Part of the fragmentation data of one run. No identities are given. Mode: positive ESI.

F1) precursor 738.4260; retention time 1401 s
184.073 2
283.262 7
284.283 7
420.420 2
488.560 3
615.721 3
618.652 2
637.467 27
640.639 4
659.471 3
660.668 4
666.660 2
675.500 3
680.593 4
681.376 3
682.376 8
696.488 2
703.685 5
706.792 4
720.465 14
721.689 15
738.427 100

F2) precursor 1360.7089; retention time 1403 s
503.523 19
547.280 17
573.784 20
613.898 29
616.043 23
724.821 100
841.988 38
862.950 31
930.680 38
977.645 30
1051.745 17
1053.672 23
1102.432 24
1112.214 64
1193.529 19
1232.171 21
1255.654 41
1287.033 74
1294.742 24
1309.368 53
1321.127 26
1343.039 17

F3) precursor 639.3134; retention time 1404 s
393.086 5
394.090 8
395.092 7
526.184 14
527.186 30
582.246 22
583.249 100
639.312 16

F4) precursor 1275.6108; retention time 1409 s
525.416 14
526.378 19
527.302 9
581.455 30
582.457 40
583.484 18
637.421 58
638.477 100
639.471 60
640.473 4
989.727 3
1094.737 4

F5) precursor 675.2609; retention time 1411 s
184.139 44
369.450 10
393.321 11
490.362 14
524.285 13
543.653 10
562.528 12
563.522 13
587.542 9
613.553 12
615.607 24
616.539 19
617.667 14
630.597 12
637.495 10
638.425 11
639.452 14
656.524 29
657.599 100
658.482 10
659.379 11
666.463 13

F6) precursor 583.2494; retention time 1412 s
147.117 3
239.047 3
337.024 14
338.028 10
393.087 22
394.090 26
395.092 7
469.118 5
470.122 13
471.123 4
525.181 15
526.184 100
527.187 35
583.250 72

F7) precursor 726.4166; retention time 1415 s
283.284 14
563.415 11
627.668 35
628.717 29
637.421 100
639.437 11
641.551 11
645.774 10
653.482 11
659.508 15
666.500 33
667.611 21
668.642 14
677.234 15
691.640 14
692.646 11
696.465 17
699.379 38
707.656 13
708.610 58
709.580 58
717.417 33

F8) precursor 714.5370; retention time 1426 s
283.279 38
415.356 4
669.457 11
697.588 100

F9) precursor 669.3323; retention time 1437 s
181.026 6
245.093 3
283.109 6
313.120 13
369.183 63
557.206 36
613.269 100
669.331 77

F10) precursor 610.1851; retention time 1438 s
149.045 19
167.055 6
221.084 26
239.095 18
266.999 4
281.051 12
285.010 35
292.202 6
299.062 24
344.976 6
355.070 100
376.259 3
400.985 11
415.036 9
418.995 9

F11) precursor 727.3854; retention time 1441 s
286.170 3
546.452 31
629.708 5
643.453 3
651.438 3
652.434 20
668.785 7
669.448 98
670.446 100
688.049 3
693.537 3
696.637 3
709.592 6
710.696 12
711.634 9

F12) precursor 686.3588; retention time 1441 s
104.107 20
149.045 50
184.073 19
199.169 26
221.084 39
225.042 45
227.200 28
239.095 28
285.009 20
299.062 21
341.018 39
342.018 22
343.016 41
355.069 55
356.070 30
357.067 59
359.028 95
360.028 43
361.026 100
429.089 18
431.087 42
487.280 33

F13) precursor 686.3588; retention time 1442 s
199.227 6
227.236 8
341.140 6
342.060 6
343.153 10
355.151 14
356.118 6
357.191 17
429.152 37
430.175 35
431.199 100
432.241 6
447.235 3
546.555 21
601.299 3
628.593 5
651.573 4
653.347 4
667.908 5
669.430 77
670.183 4
678.042 20

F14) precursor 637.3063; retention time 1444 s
337.024 7
393.086 16
469.117 4
525.180 39
581.242 100
637.305 13

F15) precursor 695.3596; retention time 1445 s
184.089 17
403.341 11
537.200 13
563.568 12
565.540 27
597.547 20
601.484 12
621.481 12
635.490 100
636.462 22
637.476 12
639.513 35
651.165 11
652.185 12
653.926 13
659.907 14
663.675 18
667.680 11
676.778 17
677.690 86
678.643 38
687.149 69

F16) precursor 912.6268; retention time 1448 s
227.205 100
309.370 24
431.489 5
475.424 4
538.169 14
546.574 7
895.171 28
895.792 86

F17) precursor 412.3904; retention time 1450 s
225.074 6
268.205 6
273.120 5
295.269 6
301.263 6
306.309 6
325.243 11
331.386 6
335.309 5
339.386 5
341.368 5
353.381 7
359.369 6
366.365 15
367.454 14
369.275 7
370.283 9
376.426 22
377.405 21
380.354 7
394.405 100
395.367 65

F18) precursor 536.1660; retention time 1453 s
149.045 49
167.056 16
221.084 10
223.064 9
225.043 3
239.095 7
281.051 55
299.062 100
326.966 4
341.018 8
344.977 20
359.029 16
415.037 44

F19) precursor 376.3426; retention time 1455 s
83.094 12
111.104 6
113.031 31
125.103 4
131.048 100
149.183 3
153.090 3
191.134 5
293.316 4
302.315 8
341.186 8
358.315 23
359.211 14

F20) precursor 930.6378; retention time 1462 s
309.269 100
310.170 3
335.294 3
353.383 9
441.470 5
912.765 7
913.738 13

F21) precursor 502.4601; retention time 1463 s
140.140 6
363.402 44
389.446 10
390.442 100
484.462 4
485.457 7

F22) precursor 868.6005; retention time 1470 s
227.152 100
309.345 13
431.331 4
475.383 3
487.379 3
531.564 4
613.561 3
661.790 5
683.825 5
781.794 3
783.913 5
807.691 7
850.663 10
851.792 75

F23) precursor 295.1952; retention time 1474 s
81.117 3
109.130 7
111.081 8
113.078 8
123.070 4
125.133 4
137.101 6
141.112 3
143.187 4
151.126 5
165.200 8
167.123 4
179.206 7
207.206 8
211.081 3
219.228 8
239.262 6
249.276 10
259.317 6
263.329 7
277.266 100
278.072 4

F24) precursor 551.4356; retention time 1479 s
104.107 7
184.073 18
185.077 3
295.194 85
313.205 100
331.215 7

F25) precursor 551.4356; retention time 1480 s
295.238 100
533.483 12

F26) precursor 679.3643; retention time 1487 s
133.086 4
184.073 100
185.077 10
309.279 20
491.336 4
505.350 5
607.393 3

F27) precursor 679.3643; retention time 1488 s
184.102 50
185.170 5
309.372 46
401.382 5
407.439 4
423.245 10
491.519 7
505.474 10
533.664 5
567.625 4
591.541 5
593.767 5
616.492 7
618.063 8
618.873 4
619.612 8
621.554 29
623.552 7
643.581 5
660.877 22
661.665 100
662.601 54

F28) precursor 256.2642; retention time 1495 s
150.052 3
179.145 3
182.147 3
184.979 5
195.204 6
196.195 35
198.038 17
200.172 5
203.143 16
208.249 4
210.242 13
213.195 5
214.216 12
215.118 3
220.176 13
221.235 16
238.257 98
239.213 100

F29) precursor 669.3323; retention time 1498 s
181.026 10
245.094 3
301.157 9
313.120 8
369.183 72
501.144 4
557.207 36
613.269 100
669.332 42

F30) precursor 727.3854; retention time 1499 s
184.073 5
369.182 26
557.205 13
613.268 86
643.293 4
669.331 100

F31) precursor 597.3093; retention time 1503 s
340.354 17
341.251 26
356.322 10
465.412 9
466.488 10
467.400 11
479.544 10
509.390 10
512.597 14
523.356 16
536.731 15
537.448 51
539.475 27
540.349 10
541.390 55
553.352 11
555.500 12
561.202 16
565.701 11
578.621 33
579.521 100
580.385 31

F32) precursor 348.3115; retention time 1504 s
109.124 5
133.111 12
133.995 8
151.017 61
152.092 25
157.111 5
178.166 6
222.132 6
235.188 7
243.307 5
247.306 4
262.169 5
271.238 4
286.338 29
288.321 5
303.231 6
304.246 5
306.368 6
313.266 28
320.354 5
330.293 82
331.259 100

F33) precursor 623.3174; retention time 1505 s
565.413 10
566.371 61
567.370 100
605.399 6
614.814 4

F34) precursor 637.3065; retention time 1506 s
337.024 7
393.086 16
469.117 5
525.180 40
581.242 100
637.305 15

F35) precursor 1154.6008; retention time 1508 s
372.359 31
500.458 25
581.476 37
584.549 22
646.683 27
658.396 29
674.040 26
756.506 27
771.434 28
870.650 27
876.902 100
925.583 49
939.815 25
1044.225 43
1058.746 27
1068.159 44
1095.576 33
1108.159 45
1111.846 37
1116.901 44
1122.838 37
1137.458 66

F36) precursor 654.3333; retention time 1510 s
283.349 5
309.341 7
311.352 4
501.535 5
542.596 17
597.556 4
636.698 35
637.533 100

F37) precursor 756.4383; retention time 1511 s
96.902 5
126.939 5
133.044 6
146.982 16
181.026 17
184.073 100
245.093 7
250.832 5
301.155 8
309.280 5
313.119 10
369.182 84
501.133 6
557.206 44
613.269 82
669.330 29

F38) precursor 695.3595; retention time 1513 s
371.339 25
372.418 17
439.339 23
506.568 17
563.584 29
571.617 16
580.676 16
593.593 18
597.775 23
608.574 39
619.492 20
621.166 20
621.834 30
635.097 37
635.888 39
637.434 35
639.578 20
659.564 31
676.765 22
677.699 100
678.472 42
686.685 22

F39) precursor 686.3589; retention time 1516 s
284.312 7
341.046 8
342.109 4
343.078 6
355.163 11
356.222 6
357.128 16
413.310 4
429.127 41
430.169 38
431.149 100
432.210 9
489.543 6
546.575 5
573.600 4
574.532 18
626.624 26
628.735 4
651.639 7
667.901 5
668.713 24
669.578 22

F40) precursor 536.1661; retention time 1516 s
149.045 48
167.055 16
221.084 10
223.063 9
225.043 4
239.095 7
281.051 55
299.062 100
326.966 4
341.018 8
344.976 20
359.029 17
415.036 44

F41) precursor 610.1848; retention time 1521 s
149.045 16
167.055 5
221.084 24
239.095 16
281.051 12
285.010 30
299.062 21
309.279 10
310.282 15
344.976 5
355.070 100
400.985 10
415.037 10
418.995 8

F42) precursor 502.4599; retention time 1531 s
140.135 6
281.108 11
363.379 45
364.331 5
377.214 13
389.390 10
390.359 100
391.316 8
415.217 6
417.356 4
442.438 3
444.538 3
467.417 5
484.370 18
485.454 34

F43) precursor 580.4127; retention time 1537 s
496.448 100
497.446 4
524.505 20
525.294 28
562.536 5

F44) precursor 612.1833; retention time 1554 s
149.045 74
151.041 16
167.055 22
221.084 59
222.084 15
223.081 25
239.095 42
241.091 16
281.051 30
283.049 21
285.009 100
286.010 41
287.006 77
299.062 49
300.062 21
301.059 40
346.973 16
355.070 52
356.069 37
357.067 82
402.982 37
420.992 23

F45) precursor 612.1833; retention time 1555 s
281.177 4
283.120 5
355.153 55
356.146 36
357.143 100
371.249 4
373.132 8
579.286 10
593.474 4
594.513 8
595.391 10

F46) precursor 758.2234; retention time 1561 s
149.045 41
167.055 14
184.073 100
221.084 31
225.043 21
239.095 20
281.051 52
285.010 6
295.103 4
299.061 95
341.017 29
344.975 8
355.069 48
359.028 64
415.036 54
429.089 26
475.003 5
503.105 13

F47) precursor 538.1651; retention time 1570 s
104.107 41
149.045 61
150.044 8
151.042 15
167.056 20
184.073 100
221.084 9
223.065 9
281.051 34
282.052 15
283.049 44
299.062 70
300.063 29
301.059 81
343.016 7
344.976 9
346.975 23
361.026 18
415.036 8
416.037 10
417.035 62
520.376 9

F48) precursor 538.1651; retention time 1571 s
184.043 5
281.157 8
282.172 4
283.033 12
505.189 35
519.581 4
520.633 47
521.248 100

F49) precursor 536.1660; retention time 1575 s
149.045 46
167.055 16
221.084 10
223.063 10
225.043 3
239.095 7
281.051 55
299.062 100
326.966 4
341.018 8
344.976 20
359.029 16
415.037 44

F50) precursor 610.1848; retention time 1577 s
149.045 17
167.055 5
221.084 25
239.095 17
281.051 12
285.010 29
299.062 23
344.976 5
355.070 100
400.985 10
415.036 10
418.995 8

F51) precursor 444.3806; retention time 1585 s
195.230 8
254.192 8
318.379 11
325.364 31
326.196 10
345.242 8
356.230 8
359.253 14
370.735 7
384.185 13
384.991 8
386.405 12
387.345 8
388.376 9
398.088 12
399.261 8
409.502 14
412.448 9
426.352 100
427.396 70
435.172 17
439.147 8

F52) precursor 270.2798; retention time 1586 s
210.199 4
214.144 5
228.186 100
234.214 6
252.260 20
253.205 8

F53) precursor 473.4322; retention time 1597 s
244.164 13
341.205 10
346.277 8
347.331 8
353.351 8
384.473 7
385.388 9
389.289 7
399.295 7
413.371 17
414.374 9
415.472 8
417.316 53
418.333 9
428.690 8
430.390 8
431.391 6
437.342 15
455.334 100
456.233 49
457.250 7
473.439 87

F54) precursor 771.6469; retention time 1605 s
359.198 16
385.426 23
479.370 16
487.292 17
488.395 24
511.438 18
519.804 17
559.539 28
581.582 16
637.429 30
659.653 28
673.790 28
686.553 20
687.617 24
693.724 16
697.678 16
711.502 48
712.739 32
735.646 23
739.779 45
753.588 100
754.676 62

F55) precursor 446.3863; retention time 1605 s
90.978 5
137.132 5
149.044 7
149.060 8
152.105 5
176.992 22
178.151 5
208.111 4
235.294 5
296.331 5
297.279 27
300.145 5
342.018 8
345.239 35
346.243 100
360.029 22
416.318 18
428.315 7

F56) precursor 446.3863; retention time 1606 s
297.347 7
342.150 3
346.292 10
410.492 3
429.333 30
430.180 100
431.294 5

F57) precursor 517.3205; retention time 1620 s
251.274 7
297.360 7
311.242 13
327.312 10
356.384 16
377.352 32
385.338 11
387.359 10
391.289 27
429.297 11
443.368 9
455.413 7
457.350 21
459.352 27
475.809 12
476.554 7
481.472 14
482.420 7
485.490 9
498.576 10
499.479 100
500.444 14

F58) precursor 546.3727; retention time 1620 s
104.107 42
106.941 5
121.065 12
133.086 21
146.982 10
154.075 4
164.047 4
165.090 12
177.112 6
210.186 12
229.751 4
247.206 7
291.232 19
311.272 4
341.304 7
352.320 5
403.198 7
451.532 5
487.279 100

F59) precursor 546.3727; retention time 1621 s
402.034 3
434.385 4
441.342 3
442.318 4
445.322 3
459.471 9
483.497 4
486.436 6
487.361 34
488.474 7
503.497 4
509.517 4
510.598 8
511.452 10
514.494 3
527.457 8
528.566 39
529.447 100
530.247 5
537.996 9

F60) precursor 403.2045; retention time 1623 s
291.124 4
329.182 9
347.180 100
348.039 3
384.344 4
385.338 16
386.292 4

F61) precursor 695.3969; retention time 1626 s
102.128 100
184.072 3
353.187 9
581.278 17
637.341 58
695.389 8

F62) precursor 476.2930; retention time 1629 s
195.127 8
385.329 6
403.340 4
418.184 4
441.304 65
458.507 22
459.415 100

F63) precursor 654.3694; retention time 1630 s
297.362 5
368.350 3
448.149 4
465.370 6
469.550 5
542.401 6
578.608 3
580.309 4
582.516 17
583.183 5
593.407 4
594.591 8
595.672 8
596.719 10
597.641 12
598.449 42
599.302 5
610.452 3
619.301 6
636.385 33
637.424 100
645.632 10

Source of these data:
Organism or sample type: Homo sapiens
Acquired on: LTQ Orbitrap Velos
Treatment: icMERS-CoV infection
Time: 48 h
Method: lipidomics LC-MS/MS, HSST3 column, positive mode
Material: primary lung fibroblasts
Dataset: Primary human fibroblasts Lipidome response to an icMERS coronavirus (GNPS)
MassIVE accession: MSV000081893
